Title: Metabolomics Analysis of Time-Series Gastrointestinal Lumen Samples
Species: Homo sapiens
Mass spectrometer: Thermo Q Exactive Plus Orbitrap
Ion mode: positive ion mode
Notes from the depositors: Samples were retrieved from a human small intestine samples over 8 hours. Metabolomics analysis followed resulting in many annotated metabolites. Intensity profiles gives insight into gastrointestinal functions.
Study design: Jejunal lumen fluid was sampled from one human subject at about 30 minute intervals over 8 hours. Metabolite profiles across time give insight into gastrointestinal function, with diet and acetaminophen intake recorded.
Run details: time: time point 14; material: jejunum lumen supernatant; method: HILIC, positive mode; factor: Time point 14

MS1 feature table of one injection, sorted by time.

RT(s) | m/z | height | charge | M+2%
530 | 288.204 | 1.9e6 | 1 | -
530 | 305.135 | 1.8e6 | 1 | -
530 | 102.128 | 1.8e6 | - | -
530 | 333.178 | 1.0e6 | 1 | -
530 | 355.160 | 5.6e5 | 1 | -
530 | 269.162 | 1.5e6 | 1 | -
530 | 359.241 | 3.0e5 | - | -
531 | 136.080 | 1.4e6 | 1 | -
531 | 237.091 | 1.3e6 | 1 | 3
531 | 114.092 | 7.9e5 | - | -
531 | 83.061 | 7.5e5 | - | -
531 | 389.204 | 3.2e5 | - | -
531 | 411.186 | 3.1e5 | - | -
531 | 453.159 | 2.6e5 | - | -
531 | 356.120 | 1.0e6 | 1 | -
531 | 361.075 | 7.4e5 | 1 | -
531 | 158.062 | 4.1e5 | - | -
531 | 462.221 | 3.7e5 | - | -
531 | 384.151 | 3.7e5 | - | -
532 | 133.061 | 2.5e6 | 1 | -
532 | 102.128 | 1.8e6 | - | -
532 | 297.118 | 7.2e5 | 1 | -
532 | 155.043 | 6.7e5 | - | -
532 | 87.063 | 5.4e5 | - | -
532 | 275.136 | 3.3e5 | - | -
532 | 442.278 | 2.6e5 | - | -
532 | 331.235 | 5.2e5 | - | -
533 | 118.065 | 2.4e6 | - | -
533 | 135.082 | 1.2e6 | - | -
533 | 88.070 | 4.2e5 | - | -
533 | 107.087 | 2.8e5 | - | -
533 | 872.487 | 2.6e5 | 1 | -
533 | 133.069 | 2.1e6 | 1 | -
533 | 87.063 | 1.1e6 | - | -
533 | 436.747 | 1.1e6 | 2 | -
533 | 84.045 | 7.1e5 | - | -
533 | 152.083 | 6.8e5 | - | -
533 | 105.074 | 6.0e5 | - | -
533 | 86.057 | 5.9e5 | - | -
533 | 493.197 | 5.9e5 | 1 | -
533 | 150.074 | 5.5e5 | - | -
533 | 707.224 | 3.7e5 | - | -
533 | 89.076 | 3.5e5 | - | -
533 | 495.210 | 3.1e5 | - | -
533 | 118.087 | 2.2e6 | - | -
533 | 118.066 | 2.2e6 | - | -
533 | 201.088 | 1.8e6 | 1 | -
533 | 200.104 | 1.7e6 | 1 | -
533 | 294.182 | 1.4e6 | 1 | -
533 | 304.151 | 1.1e6 | 1 | -
533 | 240.096 | 8.3e5 | - | -
533 | 644.242 | 7.5e5 | 1 | -
533 | 594.288 | 6.1e5 | 1 | -
533 | 398.205 | 6.1e5 | 1 | -
533 | 162.077 | 5.6e5 | - | -
533 | 382.126 | 4.8e5 | 1 | -
533 | 212.093 | 3.8e5 | - | -
533 | 333.193 | 3.5e5 | - | -
533 | 385.130 | 2.7e5 | - | -
533 | 527.160 | 2.5e5 | - | -
534 | 72.081 | 1.7e6 | - | -
534 | 214.034 | 5.9e5 | - | -
534 | 456.294 | 5.1e5 | 1 | -
534 | 214.144 | 2.8e5 | - | -
534 | 83.061 | 7.3e5 | - | -
535 | 405.746 | 5.8e5 | 2 | -
535 | 335.096 | 5.4e5 | - | -
535 | 326.183 | 4.1e5 | - | -
535 | 219.098 | 1.3e6 | 1 | -
535 | 241.080 | 3.7e5 | - | -
536 | 221.114 | 9.0e5 | - | -
536 | 96.081 | 3.8e5 | - | -
536 | 368.156 | 2.9e5 | - | -
536 | 229.130 | 2.0e6 | 1 | -
536 | 260.125 | 5.2e5 | - | -
536 | 393.102 | 2.9e5 | - | -
537 | 159.077 | 1.7e6 | 1 | -
537 | 198.086 | 1.4e6 | 1 | -
537 | 199.069 | 1.0e6 | - | -
537 | 122.097 | 8.4e5 | - | -
537 | 214.036 | 3.7e5 | - | -
537 | 269.162 | 1.2e6 | 1 | -
537 | 509.149 | 2.9e5 | 1 | -
538 | 555.243 | 4.1e5 | - | -
538 | 577.225 | 2.6e5 | - | -
538 | 188.176 | 1.7e6 | 1 | -
538 | 345.178 | 3.1e5 | - | -
538 | 489.119 | 2.6e5 | - | -
539 | 118.087 | 2.1e6 | - | -
539 | 226.080 | 1.6e6 | 1 | -
539 | 214.030 | 4.5e5 | - | -
539 | 216.064 | 2.7e5 | - | -
539 | 204.099 | 2.3e6 | 1 | -
539 | 568.198 | 3.7e5 | 1 | -
540 | 118.065 | 2.2e6 | - | -
540 | 366.110 | 1.5e6 | 1 | -
540 | 354.215 | 2.9e5 | - | -
540 | 217.155 | 2.9e5 | - | -
540 | 626.210 | 2.7e5 | 1 | -
540 | 333.193 | 2.4e5 | - | -
